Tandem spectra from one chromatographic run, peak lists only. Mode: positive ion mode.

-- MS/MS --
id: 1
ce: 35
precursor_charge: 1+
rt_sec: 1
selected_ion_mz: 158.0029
Peak	peak_mz	I [%]
1	139.061	1
2	128.958	6
3	118.036	7
4	117.041	100
5	115.091	10
6	114.107	2
7	113.053	1
8	107.028	25
9	100.967	2
10	97.056	60

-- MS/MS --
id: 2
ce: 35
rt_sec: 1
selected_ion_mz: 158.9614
Peak	peak_mz	I [%]
1	137.989	1
2	128.977	8
3	118.012	9
4	117.078	25
5	114.995	17
6	113.081	1
7	107.117	7
8	101.061	3
9	97.054	100

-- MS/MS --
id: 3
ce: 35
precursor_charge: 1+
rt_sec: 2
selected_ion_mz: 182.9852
Peak	peak_mz	I [%]
1	159.856	2
2	142.010	100
3	139.126	6
4	137.947	1

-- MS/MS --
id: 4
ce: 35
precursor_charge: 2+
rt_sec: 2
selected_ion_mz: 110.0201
Peak	peak_mz	I [%]
1	98.432	18
2	89.727	100

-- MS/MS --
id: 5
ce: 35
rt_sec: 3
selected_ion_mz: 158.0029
Peak	peak_mz	I [%]
1	139.117	1
2	137.891	1
3	128.951	6
4	118.020	7
5	116.977	100
6	115.094	12
7	114.145	2
8	113.097	1
9	107.101	24
10	101.130	2
11	97.029	70
12	95.120	4

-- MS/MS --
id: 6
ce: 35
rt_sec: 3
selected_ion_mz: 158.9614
Peak	peak_mz	I [%]
1	137.927	1
2	128.990	8
3	118.062	9
4	117.040	43
5	115.000	17
6	107.041	12
7	100.964	3
8	97.041	100

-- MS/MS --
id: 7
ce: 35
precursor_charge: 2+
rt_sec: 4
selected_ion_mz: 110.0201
Peak	peak_mz	I [%]
1	98.494	19
2	89.726	100

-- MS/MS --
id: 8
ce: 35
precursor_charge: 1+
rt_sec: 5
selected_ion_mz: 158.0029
Peak	peak_mz	I [%]
1	139.030	1
2	137.895	1
3	129.029	5
4	118.097	5
5	117.019	100
6	115.034	13
7	114.065	2
8	112.962	2
9	107.051	23
10	101.030	3
11	97.015	65
12	95.050	4

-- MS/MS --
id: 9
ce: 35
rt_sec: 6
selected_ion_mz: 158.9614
Peak	peak_mz	I [%]
1	138.069	1
2	128.961	8
3	118.008	9
4	117.026	47
5	114.955	19
6	107.039	12
7	100.975	3
8	97.019	100

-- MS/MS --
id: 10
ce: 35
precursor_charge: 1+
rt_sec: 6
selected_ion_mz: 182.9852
Peak	peak_mz	I [%]
1	159.907	2
2	142.004	100
3	139.113	6

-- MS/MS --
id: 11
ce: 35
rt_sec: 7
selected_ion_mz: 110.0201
Peak	peak_mz	I [%]
1	98.376	25
2	89.580	100

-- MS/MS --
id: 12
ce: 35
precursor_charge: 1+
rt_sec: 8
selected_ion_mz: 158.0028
Peak	peak_mz	I [%]
1	139.110	2
2	128.988	7
3	117.972	6
4	117.017	100
5	115.001	13
6	114.140	2
7	113.025	2
8	107.019	25
9	101.110	2
10	97.049	72
11	95.111	5

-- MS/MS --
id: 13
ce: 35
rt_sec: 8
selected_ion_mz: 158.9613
Peak	peak_mz	I [%]
1	138.044	1
2	129.036	8
3	118.012	8
4	116.997	48
5	115.037	19
6	114.149	1
7	107.015	12
8	101.050	3
9	97.031	100

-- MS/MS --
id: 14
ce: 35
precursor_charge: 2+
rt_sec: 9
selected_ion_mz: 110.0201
Peak	peak_mz	I [%]
1	98.430	19
2	89.761	100

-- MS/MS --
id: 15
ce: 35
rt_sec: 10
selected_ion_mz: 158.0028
Peak	peak_mz	I [%]
1	139.133	1
2	128.925	6
3	118.075	7
4	117.020	100
5	116.065	1
6	115.111	12
7	114.145	3
8	112.885	2
9	107.119	25
10	100.951	2
11	97.008	67
12	95.043	4

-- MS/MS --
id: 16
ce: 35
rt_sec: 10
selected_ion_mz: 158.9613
Peak	peak_mz	I [%]
1	137.997	2
2	128.906	9
3	118.091	9
4	117.003	50
5	114.961	19
6	113.009	1
7	107.027	12
8	101.081	3
9	97.016	100

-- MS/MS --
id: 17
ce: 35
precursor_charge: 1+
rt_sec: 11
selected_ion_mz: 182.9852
Peak	peak_mz	I [%]
1	159.823	2
2	141.951	100
3	139.005	7

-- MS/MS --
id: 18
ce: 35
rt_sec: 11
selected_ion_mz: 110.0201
Peak	peak_mz	I [%]
1	107.963	57
2	106.887	50
3	82.095	100
4	67.065	11

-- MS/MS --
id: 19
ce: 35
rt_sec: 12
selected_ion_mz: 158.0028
Peak	peak_mz	I [%]
1	139.050	1
2	129.018	7
3	118.064	5
4	117.038	100
5	114.990	12
6	114.102	2
7	113.035	1
8	107.040	26
9	101.136	2
10	97.056	63
11	95.063	4

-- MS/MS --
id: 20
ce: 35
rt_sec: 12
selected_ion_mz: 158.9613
Peak	peak_mz	I [%]
1	129.007	8
2	117.976	8
3	116.987	47
4	115.080	17
5	113.134	1
6	107.017	13
7	101.024	3
8	97.037	100

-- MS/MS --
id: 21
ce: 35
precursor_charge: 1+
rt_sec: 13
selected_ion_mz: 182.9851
Peak	peak_mz	I [%]
1	159.872	2
2	141.988	100
3	139.041	6
4	138.179	1

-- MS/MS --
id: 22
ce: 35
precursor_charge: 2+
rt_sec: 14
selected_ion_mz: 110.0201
Peak	peak_mz	I [%]
1	98.429	18
2	89.730	100

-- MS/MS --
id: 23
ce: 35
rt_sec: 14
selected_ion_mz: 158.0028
Peak	peak_mz	I [%]
1	139.107	1
2	129.055	6
3	118.015	7
4	117.025	100
5	115.019	12
6	114.070	2
7	113.058	1
8	107.057	26
9	101.067	2
10	97.041	65
11	95.013	4

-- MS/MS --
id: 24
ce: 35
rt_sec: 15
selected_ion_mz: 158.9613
Peak	peak_mz	I [%]
1	137.972	1
2	128.976	8
3	117.988	10
4	116.995	46
5	114.926	21
6	107.055	12
7	101.040	4
8	97.032	100

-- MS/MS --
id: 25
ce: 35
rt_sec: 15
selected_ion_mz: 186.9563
Peak	peak_mz	I [%]
1	163.977	8
2	145.944	100
3	142.987	20
4	142.157	2
5	128.987	9
6	125.004	24
7	115.013	29
8	97.056	16

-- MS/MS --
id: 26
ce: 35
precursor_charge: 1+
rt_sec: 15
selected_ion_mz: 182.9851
Peak	peak_mz	I [%]
1	141.995	100
2	139.125	7
3	138.090	1

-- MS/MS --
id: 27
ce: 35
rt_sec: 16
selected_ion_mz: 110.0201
Peak	peak_mz	I [%]
1	98.413	21
2	89.750	100

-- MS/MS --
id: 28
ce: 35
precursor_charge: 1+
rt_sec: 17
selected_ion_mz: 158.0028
Peak	peak_mz	I [%]
1	128.951	6
2	117.977	6
3	117.016	100
4	115.086	10
5	107.056	27
6	101.071	3
7	97.043	67
8	95.005	4

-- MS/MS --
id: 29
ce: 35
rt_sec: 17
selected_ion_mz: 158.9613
Peak	peak_mz	I [%]
1	137.967	1
2	129.031	8
3	117.975	8
4	116.994	43
5	114.998	19
6	107.034	10
7	101.025	3
8	97.011	100

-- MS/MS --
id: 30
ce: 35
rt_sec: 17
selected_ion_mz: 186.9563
Peak	peak_mz	I [%]
1	163.895	9
2	145.942	100
3	143.001	21
4	138.130	1
5	136.049	1
6	129.037	9
7	125.103	24
8	115.003	32
9	97.008	19

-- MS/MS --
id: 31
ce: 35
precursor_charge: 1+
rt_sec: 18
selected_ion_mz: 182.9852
Peak	peak_mz	I [%]
1	142.000	100
2	139.051	5
3	138.141	1

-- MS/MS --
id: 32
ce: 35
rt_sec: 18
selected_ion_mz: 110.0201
Peak	peak_mz	I [%]
1	98.457	32
2	89.572	100

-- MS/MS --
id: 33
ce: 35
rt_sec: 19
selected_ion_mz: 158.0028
Peak	peak_mz	I [%]
1	139.078	2
2	137.837	1
3	128.959	7
4	118.088	8
5	116.993	100
6	115.028	12
7	114.124	3
8	112.976	2
9	107.047	28
10	101.069	2
11	97.021	77
12	95.118	5

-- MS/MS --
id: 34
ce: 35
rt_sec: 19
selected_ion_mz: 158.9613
Peak	peak_mz	I [%]
1	138.052	1
2	128.963	9
3	118.003	9
4	116.995	47
5	115.029	19
6	107.042	12
7	101.081	3
8	97.012	100

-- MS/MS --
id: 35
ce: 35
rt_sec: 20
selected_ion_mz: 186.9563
Peak	peak_mz	I [%]
1	163.866	9
2	145.963	100
3	143.111	18
4	136.073	1
5	128.993	9
6	124.992	24
7	114.970	30
8	97.060	15

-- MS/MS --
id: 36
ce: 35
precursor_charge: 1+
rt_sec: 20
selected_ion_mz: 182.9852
Peak	peak_mz	I [%]
1	141.949	100
2	139.005	6
3	123.142	1

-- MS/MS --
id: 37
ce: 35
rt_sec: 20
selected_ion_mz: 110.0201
Peak	peak_mz	I [%]
1	98.448	32
2	89.596	100

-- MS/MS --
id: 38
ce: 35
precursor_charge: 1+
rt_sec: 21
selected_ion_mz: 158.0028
Peak	peak_mz	I [%]
1	137.840	2
2	129.031	6
3	118.015	6
4	117.010	100
5	115.011	12
6	114.104	2
7	113.083	1
8	107.033	26
9	97.044	70
10	95.046	5

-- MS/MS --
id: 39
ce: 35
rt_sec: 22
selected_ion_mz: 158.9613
Peak	peak_mz	I [%]
1	128.993	8
2	118.004	9
3	117.051	46
4	114.961	19
5	113.058	1
6	107.009	12
7	101.012	3
8	97.064	100

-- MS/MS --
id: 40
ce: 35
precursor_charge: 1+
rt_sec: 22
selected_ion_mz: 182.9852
Peak	peak_mz	I [%]
1	159.847	2
2	141.959	100
3	139.010	6

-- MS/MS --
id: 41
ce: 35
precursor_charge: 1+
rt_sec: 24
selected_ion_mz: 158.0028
Peak	peak_mz	I [%]
1	139.139	2
2	129.003	7
3	118.047	6
4	117.002	100
5	115.024	13
6	114.125	3
7	113.045	1
8	107.032	27
9	101.010	3
10	97.028	74
11	95.047	5

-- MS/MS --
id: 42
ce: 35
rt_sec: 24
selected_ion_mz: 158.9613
Peak	peak_mz	I [%]
1	138.013	1
2	129.028	7
3	118.013	8
4	116.996	43
5	114.973	18
6	107.032	11
7	100.968	3
8	97.035	100

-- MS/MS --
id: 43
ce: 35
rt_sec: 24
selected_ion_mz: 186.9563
Peak	peak_mz	I [%]
1	163.905	9
2	145.990	100
3	142.946	25
4	135.958	2
5	128.973	9
6	125.093	26
7	114.983	31
8	97.035	17

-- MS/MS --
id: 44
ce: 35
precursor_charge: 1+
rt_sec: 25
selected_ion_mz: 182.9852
Peak	peak_mz	I [%]
1	159.891	2
2	141.982	100
3	139.095	5

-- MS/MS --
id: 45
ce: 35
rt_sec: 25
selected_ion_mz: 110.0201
Peak	peak_mz	I [%]
1	98.521	21
2	97.895	2
3	89.692	100

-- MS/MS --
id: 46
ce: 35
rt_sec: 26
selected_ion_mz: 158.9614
Peak	peak_mz	I [%]
1	137.991	1
2	129.043	5
3	119.060	1
4	118.017	7
5	117.057	100
6	116.015	9
7	114.999	13
8	114.038	3
9	107.032	26
10	101.080	2
11	98.027	3
12	97.040	70

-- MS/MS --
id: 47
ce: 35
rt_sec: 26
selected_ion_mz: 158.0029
Peak	peak_mz	I [%]
1	117.037	100
2	114.145	1
3	107.019	29

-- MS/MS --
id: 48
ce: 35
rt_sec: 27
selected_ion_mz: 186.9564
Peak	peak_mz	I [%]
1	163.951	9
2	145.946	100
3	142.893	24
4	136.042	1
5	129.064	10
6	124.971	25
7	115.021	30
8	96.997	18
9	88.110	1

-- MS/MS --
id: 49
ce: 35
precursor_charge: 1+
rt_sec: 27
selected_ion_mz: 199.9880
Peak	peak_mz	I [%]
1	176.966	4
2	158.968	100
3	100.135	2

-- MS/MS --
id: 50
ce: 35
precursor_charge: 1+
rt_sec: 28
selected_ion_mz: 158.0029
Peak	peak_mz	I [%]
1	139.165	1
2	129.018	7
3	117.980	7
4	117.017	100
5	116.016	2
6	114.900	16
7	113.075	1
8	107.010	24
9	100.953	2
10	97.048	79
11	95.092	5

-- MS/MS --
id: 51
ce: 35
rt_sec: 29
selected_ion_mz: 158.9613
Peak	peak_mz	I [%]
1	138.101	1
2	128.998	8
3	118.032	8
4	117.045	51
5	114.943	18
6	107.021	14
7	100.985	3
8	97.040	100

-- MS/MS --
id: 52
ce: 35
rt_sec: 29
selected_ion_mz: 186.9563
Peak	peak_mz	I [%]
1	163.961	11
2	145.982	100
3	142.999	21
4	142.143	2
5	135.958	2
6	129.089	9
7	125.001	25
8	115.022	31
9	97.023	17

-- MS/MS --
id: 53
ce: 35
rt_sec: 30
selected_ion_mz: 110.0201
Peak	peak_mz	I [%]
1	98.383	20
2	89.709	100

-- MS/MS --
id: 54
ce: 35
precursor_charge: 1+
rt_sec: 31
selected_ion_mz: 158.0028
Peak	peak_mz	I [%]
1	139.169	2
2	137.938	1
3	129.044	6
4	118.052	7
5	117.012	100
6	115.056	13
7	113.007	1
8	107.015	26
9	101.064	3
10	97.043	71
11	95.116	5

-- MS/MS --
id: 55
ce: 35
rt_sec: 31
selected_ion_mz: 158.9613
Peak	peak_mz	I [%]
1	138.058	1
2	128.989	8
3	118.067	9
4	117.012	49
5	115.032	18
6	107.027	13
7	100.945	3
8	97.042	100

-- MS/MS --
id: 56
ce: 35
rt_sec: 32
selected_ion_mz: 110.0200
Peak	peak_mz	I [%]
1	98.433	34
2	89.590	100

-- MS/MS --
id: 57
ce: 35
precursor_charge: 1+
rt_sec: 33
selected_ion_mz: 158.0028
Peak	peak_mz	I [%]
1	129.049	7
2	118.080	7
3	117.025	100
4	114.919	17
5	113.064	2
6	107.037	27
7	101.118	2
8	97.078	83
9	95.059	5

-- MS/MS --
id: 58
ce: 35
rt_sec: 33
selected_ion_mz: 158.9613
Peak	peak_mz	I [%]
1	128.994	8
2	118.009	8
3	117.013	24
4	115.006	18
5	107.049	6
6	100.986	3
7	97.022	100

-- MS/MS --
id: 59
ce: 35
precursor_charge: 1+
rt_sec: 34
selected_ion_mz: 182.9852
Peak	peak_mz	I [%]
1	159.735	2
2	141.979	100
3	139.106	5

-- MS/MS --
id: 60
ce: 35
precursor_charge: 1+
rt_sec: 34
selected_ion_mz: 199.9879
Peak	peak_mz	I [%]
1	176.870	3
2	158.935	100

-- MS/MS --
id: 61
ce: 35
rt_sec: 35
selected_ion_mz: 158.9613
Peak	peak_mz	I [%]
1	129.023	7
2	119.089	1
3	117.973	8
4	117.051	100
5	115.082	14
6	107.027	27
7	101.074	2
8	98.054	3
9	97.050	86

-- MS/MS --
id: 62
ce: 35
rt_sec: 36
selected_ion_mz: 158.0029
Peak	peak_mz	I [%]
1	117.002	100
2	114.163	1
3	107.085	27

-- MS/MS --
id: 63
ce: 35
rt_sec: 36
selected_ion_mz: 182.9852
Peak	peak_mz	I [%]
1	159.910	2
2	141.935	100
3	139.057	5

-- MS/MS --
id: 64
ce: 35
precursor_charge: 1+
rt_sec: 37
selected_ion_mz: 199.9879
Peak	peak_mz	I [%]
1	176.903	2
2	158.956	100
3	100.139	2

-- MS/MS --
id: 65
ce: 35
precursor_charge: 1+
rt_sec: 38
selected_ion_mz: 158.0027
Peak	peak_mz	I [%]
1	128.913	6
2	118.115	6
3	117.004	100
4	115.016	14
5	114.062	2
6	113.059	2
7	107.043	26
8	101.057	3
9	97.025	74
10	95.119	5

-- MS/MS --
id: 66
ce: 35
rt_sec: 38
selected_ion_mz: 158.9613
Peak	peak_mz	I [%]
1	138.014	1
2	129.070	8
3	118.031	8
4	117.002	33
5	115.061	18
6	107.027	10
7	101.029	3
8	97.070	100

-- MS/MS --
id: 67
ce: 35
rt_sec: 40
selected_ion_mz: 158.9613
Peak	peak_mz	I [%]
1	130.112	1
2	129.014	7
3	119.135	1
4	118.015	7
5	117.016	100
6	116.106	7
7	115.029	15
8	107.001	24
9	100.988	3
10	98.062	3
11	97.008	88

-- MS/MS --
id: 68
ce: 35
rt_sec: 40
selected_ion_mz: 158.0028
Peak	peak_mz	I [%]
1	117.028	100
2	114.097	1
3	107.056	25

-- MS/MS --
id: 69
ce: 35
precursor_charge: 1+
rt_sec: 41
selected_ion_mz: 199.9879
Peak	peak_mz	I [%]
1	177.050	2
2	158.984	100

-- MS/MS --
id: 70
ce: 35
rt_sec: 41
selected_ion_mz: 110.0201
Peak	peak_mz	I [%]
1	98.474	23
2	89.711	100

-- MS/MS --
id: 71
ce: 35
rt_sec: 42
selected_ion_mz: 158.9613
Peak	peak_mz	I [%]
1	128.983	7
2	118.071	8
3	117.050	100
4	116.113	5
5	115.008	14
6	107.028	26
7	101.009	3
8	98.045	4
9	97.027	89

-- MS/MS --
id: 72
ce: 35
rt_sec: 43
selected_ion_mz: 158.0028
Peak	peak_mz	I [%]
1	117.015	100
2	114.028	1
3	107.070	26

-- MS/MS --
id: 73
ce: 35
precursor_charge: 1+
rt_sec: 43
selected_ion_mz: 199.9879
Peak	peak_mz	I [%]
1	176.938	4
2	158.950	100
3	100.098	2

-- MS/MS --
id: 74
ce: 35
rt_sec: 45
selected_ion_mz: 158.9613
Peak	peak_mz	I [%]
1	137.944	2
2	129.042	7
3	119.087	1
4	118.034	9
5	117.048	100
6	116.078	8
7	115.022	15
8	107.005	26
9	100.919	3
10	98.019	4
11	97.034	88

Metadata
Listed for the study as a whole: Physcomitrium patens, blank sample
MS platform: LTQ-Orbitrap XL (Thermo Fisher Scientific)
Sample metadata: strain: Gransden; organism: Physcomitrium patens; tissue: gametophore
Dataset: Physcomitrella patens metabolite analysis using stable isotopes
